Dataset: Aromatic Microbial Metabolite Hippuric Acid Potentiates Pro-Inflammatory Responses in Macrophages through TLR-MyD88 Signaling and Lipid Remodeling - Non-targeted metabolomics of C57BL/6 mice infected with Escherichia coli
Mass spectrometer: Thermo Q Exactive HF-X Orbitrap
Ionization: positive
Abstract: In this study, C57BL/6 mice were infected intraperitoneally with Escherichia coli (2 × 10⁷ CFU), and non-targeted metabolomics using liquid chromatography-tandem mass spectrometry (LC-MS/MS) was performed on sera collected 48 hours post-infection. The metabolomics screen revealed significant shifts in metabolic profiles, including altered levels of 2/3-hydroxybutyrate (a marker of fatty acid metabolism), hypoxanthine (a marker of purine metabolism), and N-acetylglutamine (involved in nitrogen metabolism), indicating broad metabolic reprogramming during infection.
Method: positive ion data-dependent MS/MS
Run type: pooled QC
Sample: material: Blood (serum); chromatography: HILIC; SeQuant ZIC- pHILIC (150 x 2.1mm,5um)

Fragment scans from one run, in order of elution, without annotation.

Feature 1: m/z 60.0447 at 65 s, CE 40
54.499 | 6; 60.045 | 100

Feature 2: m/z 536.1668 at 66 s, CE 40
73.047 | 34; 91.058 | 24; 149.046 | 14; 167.056 | 40; 239.095 | 18; 281.052 | 20; 283.028 | 13; 299.062 | 100; 345.030 | 14; 415.037 | 19; 492.667 | 17

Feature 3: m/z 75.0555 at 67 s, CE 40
58.029 | 100; 75.056 | 68

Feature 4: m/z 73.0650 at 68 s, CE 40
60.284 | 5; 73.065 | 100

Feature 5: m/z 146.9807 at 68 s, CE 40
52.983 | 56; 91.055 | 100; 130.030 | 97

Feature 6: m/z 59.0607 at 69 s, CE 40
59.050 | 18; 59.061 | 100

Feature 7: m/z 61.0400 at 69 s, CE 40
57.267 | 2; 61.040 | 100

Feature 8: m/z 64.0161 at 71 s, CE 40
52.773 | 100; 58.360 | 99; 60.015 | 90

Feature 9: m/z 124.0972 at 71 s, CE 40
54.956 | 55; 83.061 | 100; 86.021 | 45; 96.081 | 55

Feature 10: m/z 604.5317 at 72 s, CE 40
57.070 | 23; 66.037 | 25; 66.971 | 25; 81.114 | 31; 95.086 | 37; 165.179 | 24; 190.202 | 24; 328.217 | 25; 373.795 | 24; 446.926 | 29; 604.531 | 100

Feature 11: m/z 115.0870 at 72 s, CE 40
55.055 | 27; 72.081 | 100; 98.060 | 90; 98.097 | 19; 115.087 | 100

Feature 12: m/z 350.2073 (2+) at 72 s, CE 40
58.065 | 9; 67.055 | 5; 81.070 | 35; 84.081 | 29; 92.552 | 5; 95.086 | 6; 99.044 | 27; 101.023 | 6; 102.092 | 22; 114.566 | 15; 115.039 | 12; 123.117 | 61; 143.095 | 44; 145.050 | 57; 156.102 | 5; 159.066 | 23; 162.077 | 5; 176.093 | 5; 202.108 | 100; 216.124 | 42; 243.147 | 72; 250.155 | 56; 250.656 | 7; 263.164 | 6; 324.219 | 6; 350.207 | 96; 402.213 | 9; 416.230 | 7

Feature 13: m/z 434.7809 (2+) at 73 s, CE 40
67.055 | 5; 73.047 | 3; 79.054 | 2; 81.070 | 20; 84.081 | 17; 85.065 | 2; 95.086 | 6; 99.044 | 3; 102.092 | 42; 105.070 | 2; 109.101 | 2; 123.117 | 24; 128.107 | 3; 145.050 | 20; 184.134 | 4; 184.170 | 3; 202.108 | 44; 228.313 | 3; 284.187 | 6; 284.683 | 3; 285.182 | 4; 304.235 | 3; 334.729 | 10; 416.362 | 3; 419.005 | 8; 434.781 | 100; 485.287 | 3; 585.374 | 4

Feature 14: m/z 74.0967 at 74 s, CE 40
74.060 | 1; 74.097 | 100

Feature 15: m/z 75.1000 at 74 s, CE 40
58.029 | 6; 75.100 | 100

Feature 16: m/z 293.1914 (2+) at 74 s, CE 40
57.070 | 12; 62.060 | 10; 67.055 | 9; 81.070 | 40; 84.081 | 16; 85.065 | 9; 95.086 | 18; 99.044 | 12; 101.024 | 8; 102.092 | 81; 123.117 | 55; 143.095 | 14; 145.050 | 48; 149.024 | 7; 151.113 | 14; 162.077 | 7; 193.139 | 76; 193.641 | 7; 202.108 | 83; 225.976 | 9; 237.076 | 13; 243.147 | 12; 275.129 | 8; 293.192 | 100; 302.196 | 14; 304.223 | 9; 345.239 | 8; 402.213 | 8

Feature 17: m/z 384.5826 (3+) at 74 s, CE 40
81.070 | 37; 84.081 | 29; 91.055 | 6; 95.086 | 9; 99.044 | 8; 102.092 | 56; 105.070 | 6; 123.117 | 46; 128.107 | 7; 143.095 | 9; 145.050 | 47; 184.134 | 8; 193.139 | 19; 202.108 | 79; 228.123 | 5; 243.147 | 8; 284.186 | 11; 284.684 | 13; 285.183 | 7; 317.880 | 26; 318.214 | 5; 324.217 | 6; 351.221 | 6; 384.583 | 100; 402.214 | 6; 485.288 | 7; 585.375 | 7; 685.388 | 6

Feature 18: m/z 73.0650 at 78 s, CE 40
73.065 | 100; 73.084 | 14

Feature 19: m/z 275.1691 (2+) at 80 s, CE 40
57.070 | 7; 67.054 | 7; 79.055 | 6; 81.070 | 23; 84.081 | 45; 85.065 | 6; 91.055 | 9; 95.085 | 11; 102.092 | 58; 105.070 | 8; 119.086 | 8; 121.101 | 7; 123.117 | 39; 133.102 | 7; 145.050 | 9; 145.102 | 8; 159.117 | 7; 166.063 | 24; 184.133 | 14; 193.140 | 13; 202.108 | 12; 219.066 | 13; 234.178 | 75; 234.680 | 8; 257.190 | 8; 275.169 | 100; 284.186 | 7; 302.197 | 21

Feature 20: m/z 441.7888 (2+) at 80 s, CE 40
67.055 | 3; 81.070 | 17; 84.081 | 21; 95.086 | 4; 99.044 | 6; 102.092 | 34; 115.039 | 4; 123.117 | 21; 128.108 | 2; 143.094 | 4; 145.050 | 10; 159.065 | 7; 166.159 | 2; 184.134 | 5; 184.170 | 3; 202.108 | 24; 216.124 | 17; 228.123 | 2; 245.150 | 3; 284.187 | 5; 284.683 | 5; 285.183 | 5; 324.217 | 2; 334.728 | 16; 391.744 | 3; 418.997 | 3; 441.789 | 100; 585.375 | 4

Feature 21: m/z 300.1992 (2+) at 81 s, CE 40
57.070 | 8; 62.060 | 6; 73.047 | 7; 81.070 | 25; 84.081 | 14; 85.065 | 7; 89.060 | 8; 99.044 | 15; 102.092 | 53; 114.566 | 7; 115.039 | 10; 123.117 | 42; 143.095 | 24; 145.050 | 15; 159.066 | 20; 193.139 | 62; 193.641 | 7; 202.108 | 30; 216.124 | 33; 250.155 | 16; 266.021 | 7; 267.998 | 10; 282.052 | 19; 283.175 | 11; 284.029 | 16; 300.200 | 100; 302.061 | 24; 302.196 | 11

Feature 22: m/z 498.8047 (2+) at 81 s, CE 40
81.070 | 22; 84.081 | 31; 95.086 | 5; 99.044 | 16; 102.092 | 14; 110.097 | 3; 115.039 | 15; 123.117 | 33; 126.022 | 4; 143.094 | 4; 145.050 | 14; 159.066 | 25; 166.159 | 3; 184.134 | 7; 202.108 | 35; 216.124 | 48; 228.123 | 3; 284.186 | 5; 284.684 | 8; 285.182 | 6; 298.202 | 4; 324.216 | 4; 391.744 | 39; 392.244 | 5; 480.279 | 3; 485.288 | 3; 498.805 | 100; 699.409 | 9

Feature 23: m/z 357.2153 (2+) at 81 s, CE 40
73.047 | 100; 74.047 | 7; 75.044 | 19; 81.070 | 14; 84.081 | 12; 91.058 | 81; 92.056 | 5; 93.055 | 15; 99.044 | 15; 102.092 | 9; 114.565 | 6; 115.039 | 10; 123.117 | 25; 143.095 | 22; 145.050 | 10; 159.066 | 21; 202.108 | 20; 216.124 | 34; 250.155 | 63; 250.656 | 8; 270.977 | 26; 285.010 | 18; 286.010 | 12; 287.008 | 77; 357.214 | 37; 359.029 | 24; 375.079 | 8; 416.229 | 6

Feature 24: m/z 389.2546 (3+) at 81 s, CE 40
81.070 | 24; 84.081 | 29; 95.086 | 9; 99.044 | 12; 102.092 | 43; 123.117 | 48; 143.095 | 22; 145.050 | 24; 149.045 | 13; 159.066 | 14; 167.056 | 30; 184.134 | 12; 193.139 | 15; 202.108 | 60; 207.033 | 8; 216.124 | 26; 223.064 | 59; 225.044 | 82; 250.155 | 13; 283.032 | 8; 284.683 | 10; 285.184 | 8; 297.083 | 10; 299.062 | 41; 317.881 | 35; 318.216 | 9; 389.255 | 100; 585.375 | 8

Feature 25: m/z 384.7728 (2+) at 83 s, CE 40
57.070 | 3; 62.060 | 4; 67.054 | 2; 81.070 | 14; 84.081 | 17; 85.065 | 4; 95.086 | 2; 102.092 | 57; 123.117 | 18; 128.107 | 4; 143.095 | 4; 145.050 | 7; 184.134 | 5; 184.170 | 4; 193.139 | 4; 202.108 | 20; 227.139 | 2; 234.178 | 3; 245.150 | 2; 284.186 | 5; 284.684 | 4; 285.183 | 3; 324.217 | 3; 334.728 | 7; 362.027 | 2; 384.773 | 100; 402.965 | 7; 585.378 | 5

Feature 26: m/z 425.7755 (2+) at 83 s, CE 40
67.054 | 2; 81.070 | 16; 84.081 | 20; 95.085 | 4; 99.044 | 3; 102.092 | 5; 114.565 | 2; 123.117 | 23; 143.094 | 6; 145.050 | 14; 156.102 | 2; 166.159 | 2; 184.134 | 13; 202.108 | 37; 227.140 | 2; 228.125 | 3; 245.151 | 3; 284.187 | 4; 284.684 | 11; 285.184 | 5; 304.207 | 3; 324.217 | 4; 327.229 | 2; 367.261 | 2; 384.736 | 11; 402.965 | 5; 425.776 | 100; 485.287 | 2

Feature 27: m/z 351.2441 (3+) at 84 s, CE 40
81.070 | 29; 84.081 | 26; 85.065 | 8; 95.086 | 11; 102.092 | 72; 109.102 | 5; 123.117 | 44; 141.066 | 13; 143.095 | 11; 145.050 | 21; 147.081 | 6; 159.077 | 11; 184.134 | 9; 184.170 | 7; 193.139 | 39; 202.108 | 49; 234.179 | 6; 245.151 | 5; 284.187 | 6; 285.182 | 6; 302.196 | 8; 317.880 | 11; 324.219 | 6; 334.729 | 7; 345.240 | 6; 351.245 | 100; 434.784 | 7; 585.375 | 12

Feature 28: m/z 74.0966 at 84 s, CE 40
74.060 | 1; 74.097 | 100

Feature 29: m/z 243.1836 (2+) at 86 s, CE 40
57.070 | 10; 62.060 | 12; 67.055 | 6; 81.070 | 17; 84.081 | 9; 85.065 | 14; 95.086 | 4; 102.092 | 91; 105.070 | 11; 107.049 | 28; 114.565 | 4; 123.044 | 44; 123.117 | 34; 128.107 | 4; 133.065 | 52; 143.095 | 11; 145.050 | 13; 164.611 | 4; 173.122 | 5; 193.139 | 51; 193.641 | 5; 202.108 | 23; 215.153 | 7; 243.184 | 100; 245.150 | 5; 302.197 | 23; 345.239 | 16; 424.309 | 4

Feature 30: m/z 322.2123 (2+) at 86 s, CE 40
73.047 | 8; 248.989 | 4; 265.020 | 12; 267.000 | 11; 281.052 | 25; 283.031 | 16; 299.062 | 100; 300.063 | 5; 322.213 | 4

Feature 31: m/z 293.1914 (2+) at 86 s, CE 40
57.070 | 9; 62.060 | 8; 67.055 | 8; 69.070 | 5; 81.070 | 31; 84.081 | 13; 85.065 | 6; 95.086 | 12; 99.044 | 7; 101.023 | 4; 102.092 | 62; 107.085 | 5; 109.101 | 8; 121.101 | 4; 123.080 | 7; 123.117 | 42; 143.095 | 11; 145.050 | 36; 193.139 | 56; 193.640 | 7; 202.108 | 59; 225.042 | 5; 237.076 | 6; 243.147 | 11; 269.980 | 9; 293.189 | 100; 302.197 | 13; 402.210 | 5

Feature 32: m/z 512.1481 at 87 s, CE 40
73.047 | 48; 84.081 | 45; 89.060 | 44; 95.086 | 47; 159.076 | 100; 225.066 | 35; 227.933 | 62; 242.015 | 35; 415.035 | 67

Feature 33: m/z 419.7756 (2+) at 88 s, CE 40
67.054 | 6; 71.086 | 13; 72.045 | 4; 81.070 | 23; 84.081 | 21; 85.101 | 8; 95.086 | 9; 99.044 | 9; 102.092 | 6; 115.039 | 4; 123.117 | 26; 140.144 | 12; 141.066 | 4; 145.050 | 12; 149.024 | 14; 159.065 | 7; 159.077 | 15; 171.125 | 10; 202.108 | 30; 216.123 | 21; 219.175 | 5; 226.597 | 6; 251.050 | 4; 284.186 | 4; 304.217 | 5; 312.715 | 19; 419.776 | 100; 541.351 | 7

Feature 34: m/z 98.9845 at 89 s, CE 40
71.049 | 2; 80.974 | 1; 98.984 | 100

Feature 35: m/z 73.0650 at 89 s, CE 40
55.055 | 7; 73.065 | 100

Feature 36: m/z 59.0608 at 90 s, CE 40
50.843 | 4; 59.061 | 100

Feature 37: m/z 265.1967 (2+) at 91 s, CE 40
57.070 | 12; 67.054 | 13; 69.070 | 15; 81.070 | 31; 83.086 | 14; 84.081 | 10; 93.070 | 13; 95.086 | 24; 102.092 | 53; 107.086 | 14; 109.102 | 11; 121.101 | 15; 123.117 | 36; 145.050 | 10; 146.118 | 23; 149.097 | 16; 193.139 | 13; 202.107 | 13; 205.160 | 18; 209.116 | 10; 215.152 | 17; 224.065 | 38; 225.043 | 22; 226.044 | 60; 265.196 | 79; 267.000 | 46; 283.031 | 100; 346.225 | 15

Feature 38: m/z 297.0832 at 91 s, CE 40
73.047 | 75; 91.058 | 17; 207.033 | 8; 209.012 | 5; 223.028 | 5; 225.043 | 29; 229.001 | 3; 248.989 | 29; 265.020 | 43; 267.000 | 89; 267.033 | 3; 281.052 | 100; 283.031 | 87; 297.082 | 3

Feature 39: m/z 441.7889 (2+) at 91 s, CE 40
81.070 | 15; 84.081 | 20; 85.065 | 3; 95.086 | 3; 99.044 | 6; 102.092 | 36; 115.039 | 5; 123.117 | 22; 143.094 | 2; 145.050 | 9; 159.066 | 9; 184.134 | 7; 184.170 | 4; 202.108 | 19; 216.124 | 20; 225.975 | 4; 245.151 | 3; 284.188 | 4; 284.684 | 5; 285.182 | 3; 304.226 | 3; 334.728 | 18; 341.323 | 2; 391.743 | 4; 418.995 | 4; 441.789 | 100; 585.375 | 5; 699.407 | 2

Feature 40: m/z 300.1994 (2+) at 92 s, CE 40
57.070 | 8; 58.065 | 5; 62.060 | 9; 67.054 | 5; 81.070 | 27; 84.081 | 16; 85.065 | 9; 99.044 | 17; 102.092 | 60; 114.565 | 7; 115.039 | 12; 123.117 | 42; 143.095 | 23; 145.050 | 16; 159.066 | 22; 193.139 | 58; 193.640 | 4; 202.108 | 36; 216.124 | 37; 250.155 | 15; 266.021 | 4; 282.052 | 15; 300.199 | 100; 302.061 | 14; 302.196 | 12; 324.217 | 6; 345.239 | 6; 416.230 | 5

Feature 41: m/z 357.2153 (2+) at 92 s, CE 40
73.047 | 100; 74.046 | 6; 75.044 | 11; 81.070 | 12; 84.081 | 5; 91.058 | 49; 93.055 | 7; 95.086 | 6; 99.044 | 9; 102.092 | 5; 115.039 | 6; 123.117 | 12; 143.095 | 10; 145.050 | 6; 159.066 | 12; 202.108 | 9; 216.124 | 17; 250.155 | 25; 268.999 | 4; 270.976 | 11; 285.010 | 10; 286.010 | 6; 287.008 | 38; 324.987 | 8; 342.997 | 7; 357.215 | 17; 359.029 | 54; 360.029 | 6

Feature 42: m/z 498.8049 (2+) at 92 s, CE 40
81.070 | 25; 84.081 | 30; 95.086 | 9; 99.044 | 14; 102.091 | 14; 115.039 | 16; 123.117 | 35; 126.022 | 68; 145.050 | 13; 159.065 | 26; 159.078 | 5; 159.117 | 8; 202.108 | 34; 216.123 | 44; 284.187 | 5; 284.682 | 11; 285.182 | 6; 304.237 | 5; 337.254 | 10; 355.266 | 7; 391.745 | 29; 392.246 | 5; 462.268 | 14; 463.272 | 6; 480.279 | 38; 481.282 | 18; 498.805 | 100; 699.411 | 7

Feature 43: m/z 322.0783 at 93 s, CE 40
73.047 | 9; 248.989 | 5; 265.020 | 8; 267.000 | 16; 281.052 | 17; 283.031 | 18; 299.062 | 100

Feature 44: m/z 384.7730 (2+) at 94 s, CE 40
57.070 | 4; 62.060 | 4; 67.054 | 7; 79.054 | 5; 81.070 | 15; 84.081 | 17; 85.065 | 5; 91.054 | 5; 93.070 | 4; 95.086 | 5; 102.092 | 63; 105.070 | 3; 123.117 | 18; 128.107 | 4; 143.095 | 3; 145.050 | 7; 184.134 | 5; 184.171 | 5; 193.139 | 4; 202.108 | 21; 234.178 | 3; 284.186 | 4; 284.685 | 5; 285.183 | 3; 334.728 | 5; 384.773 | 100; 402.965 | 4; 585.377 | 7

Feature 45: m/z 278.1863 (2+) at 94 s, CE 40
57.070 | 4; 58.065 | 55; 67.055 | 4; 79.054 | 3; 81.070 | 30; 84.081 | 14; 95.086 | 7; 98.097 | 21; 99.044 | 17; 102.092 | 7; 115.039 | 10; 123.117 | 48; 140.144 | 11; 145.050 | 13; 149.024 | 17; 156.139 | 50; 159.066 | 16; 171.126 | 90; 171.627 | 6; 184.134 | 4; 202.108 | 33; 212.166 | 4; 216.123 | 22; 258.171 | 25; 278.186 | 100; 301.213 | 4; 324.217 | 3; 416.228 | 4

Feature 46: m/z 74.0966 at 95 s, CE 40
74.060 | 1; 74.097 | 100

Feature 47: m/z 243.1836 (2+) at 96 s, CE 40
57.070 | 9; 62.060 | 11; 67.055 | 4; 81.070 | 16; 84.081 | 10; 85.065 | 10; 102.092 | 96; 105.070 | 3; 107.049 | 8; 123.044 | 12; 123.117 | 38; 128.107 | 6; 133.065 | 13; 143.094 | 6; 145.050 | 5; 173.123 | 4; 193.139 | 42; 202.108 | 17; 215.152 | 5; 243.184 | 100; 302.197 | 29; 345.240 | 12; 424.308 | 5

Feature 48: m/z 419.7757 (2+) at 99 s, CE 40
67.054 | 5; 71.086 | 9; 81.070 | 25; 84.081 | 25; 85.101 | 8; 95.086 | 4; 99.044 | 7; 102.091 | 11; 115.039 | 4; 123.117 | 31; 140.144 | 10; 145.049 | 12; 149.024 | 17; 159.065 | 7; 159.077 | 9; 171.126 | 6; 202.108 | 32; 216.124 | 20; 219.175 | 3; 227.389 | 3; 258.171 | 6; 284.186 | 4; 304.218 | 3; 312.715 | 22; 341.247 | 4; 363.190 | 3; 419.776 | 100; 541.350 | 6

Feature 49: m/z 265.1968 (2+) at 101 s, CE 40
57.070 | 11; 62.060 | 16; 67.055 | 11; 69.070 | 11; 81.070 | 33; 84.081 | 12; 85.065 | 10; 95.086 | 17; 102.092 | 77; 109.102 | 12; 121.102 | 11; 123.081 | 10; 123.117 | 43; 145.051 | 17; 146.118 | 23; 149.097 | 11; 193.140 | 10; 205.160 | 10; 215.152 | 16; 224.065 | 36; 225.042 | 14; 226.044 | 53; 246.134 | 12; 247.170 | 10; 265.196 | 100; 266.999 | 24; 283.031 | 58; 346.223 | 24

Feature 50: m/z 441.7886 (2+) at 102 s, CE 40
62.060 | 5; 67.054 | 4; 81.070 | 23; 84.081 | 23; 85.028 | 4; 85.065 | 4; 99.044 | 7; 102.092 | 47; 115.039 | 7; 119.086 | 3; 123.117 | 22; 128.107 | 4; 145.050 | 8; 159.065 | 9; 184.134 | 5; 184.169 | 5; 202.107 | 26; 216.124 | 21; 228.652 | 5; 234.178 | 4; 284.186 | 5; 284.265 | 4; 285.183 | 5; 334.729 | 15; 341.325 | 4; 409.786 | 4; 418.996 | 5; 441.789 | 100

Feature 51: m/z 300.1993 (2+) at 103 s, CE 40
57.070 | 6; 58.065 | 7; 62.060 | 14; 81.070 | 23; 84.081 | 15; 85.065 | 9; 89.060 | 9; 99.044 | 14; 102.092 | 58; 115.039 | 9; 123.117 | 43; 133.086 | 6; 143.094 | 18; 145.050 | 15; 159.065 | 22; 193.139 | 71; 193.641 | 6; 200.022 | 7; 202.108 | 29; 216.123 | 30; 250.155 | 20; 282.052 | 10; 283.176 | 15; 284.032 | 6; 300.199 | 100; 302.060 | 15; 302.196 | 8; 345.240 | 6
